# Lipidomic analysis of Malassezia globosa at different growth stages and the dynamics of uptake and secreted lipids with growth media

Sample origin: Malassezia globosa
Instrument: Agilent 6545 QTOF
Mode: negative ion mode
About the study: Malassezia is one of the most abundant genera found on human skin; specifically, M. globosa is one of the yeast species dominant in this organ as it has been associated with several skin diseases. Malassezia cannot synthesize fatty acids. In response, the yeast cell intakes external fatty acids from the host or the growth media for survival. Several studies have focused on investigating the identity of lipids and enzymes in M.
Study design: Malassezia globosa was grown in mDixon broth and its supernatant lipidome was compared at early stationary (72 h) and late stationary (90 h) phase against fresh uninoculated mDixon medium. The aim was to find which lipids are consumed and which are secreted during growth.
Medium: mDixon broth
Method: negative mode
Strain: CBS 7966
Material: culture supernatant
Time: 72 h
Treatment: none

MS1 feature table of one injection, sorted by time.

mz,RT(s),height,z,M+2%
371.067,1364,1.6e3,-,-
305.048,1364,1.1e3,-,-
166.041,1364,1.1e3,-,-
134.894,1364,2.0e3,-,-
261.004,1364,1.7e3,-,-
414.311,1364,1.1e3,-,-
298.049,1364,1.1e3,-,-
454.291,1364,1.1e3,-,-
399.293,1364,1.0e3,-,-
369.303,1364,9.1e2,-,-
500.365,1364,1.9e3,-,-
1455.334,1364,1.0e3,1,-
413.310,1365,2.2e3,-,-
418.325,1365,2.2e3,-,-
248.961,1365,1.0e3,-,-
461.330,1365,2.1e3,1,-
144.052,1365,1.6e3,-,-
275.056,1365,1.5e3,-,-
460.333,1365,1.4e3,-,-
415.311,1366,2.2e3,-,-
399.312,1366,1.6e3,-,-
157.013,1366,1.3e3,-,-
995.879,1366,1.3e3,1,-
260.008,1366,1.2e3,-,-
177.001,1367,1.0e3,-,-
371.263,1367,9.0e2,-,-
415.315,1367,2.1e3,-,-
232.013,1367,2.0e3,-,-
769.622,1367,1.2e3,-,-
246.065,1367,1.0e3,-,-
294.183,1367,9.5e2,-,-
414.327,1368,9.6e2,-,-
102.005,1369,1.5e3,-,-
203.000,1369,1.4e3,-,-
768.625,1369,9.2e2,-,-
113.003,1369,1.6e3,-,-
170.833,1370,9.4e2,-,-
543.317,1370,1.5e3,-,-
490.317,1372,1.0e3,-,-
206.014,1372,9.5e2,-,-
487.355,1373,1.4e3,-,-
559.316,1373,1.2e3,-,-
542.319,1373,1.0e3,-,-
490.323,1374,9.1e2,-,-
297.154,1375,1.3e3,-,-
146.012,1375,9.0e2,-,-
284.268,1375,1.0e3,-,-
204.018,1376,1.6e3,-,-
335.013,1376,1.0e3,-,-
573.312,1376,9.6e2,-,-
1675.393,1376,2.0e3,-,-
1681.392,1376,1.2e3,-,-
297.047,1376,1.6e3,-,-
1789.387,1377,2.0e3,-,-
371.066,1377,1.3e3,-,-
1682.392,1377,9.8e2,-,-
593.132,1377,9.6e2,-,-
115.001,1378,1.7e3,-,-
1790.388,1378,2.0e3,-,-
118.996,1379,9.0e2,-,-
559.318,1380,1.2e3,-,-
558.329,1380,1.1e3,-,-
532.318,1381,1.2e3,-,-
118.900,1381,1.4e3,-,-
490.319,1383,1.2e3,-,-
142.925,1383,1.1e3,-,-
415.315,1384,2.0e3,-,-
313.079,1384,1.7e3,-,-
163.004,1384,9.8e2,-,-
709.647,1384,9.1e2,-,-
500.310,1385,1.1e3,-,-
429.307,1385,1.1e3,-,-
309.175,1385,1.0e3,-,-
559.313,1385,9.7e2,-,-
721.455,1386,1.0e3,-,-
119.052,1386,9.2e2,-,-
414.311,1386,1.0e3,-,-
533.314,1386,9.6e2,-,-
531.318,1386,2.1e3,-,-
443.350,1387,2.0e3,-,-
462.313,1388,1.4e3,-,-
157.015,1389,9.2e2,-,-
825.630,1389,1.1e3,1,-
559.327,1390,1.2e3,-,-
513.328,1390,1.1e3,-,-
755.625,1391,2.0e3,-,-
161.004,1391,1.1e3,-,-
530.321,1392,1.7e3,-,-
147.009,1392,1.6e3,-,-
284.270,1392,1.4e3,-,-
501.308,1392,1.3e3,-,-
257.937,1392,1.2e3,-,-
219.027,1393,9.9e2,-,-
104.001,1393,1.3e3,-,-
297.154,1394,9.2e2,-,-
454.293,1395,8.9e2,-,-
461.328,1395,2.1e3,-,-
527.449,1395,2.0e3,-,-
399.294,1395,1.2e3,-,-
1174.768,1395,9.0e2,-,-
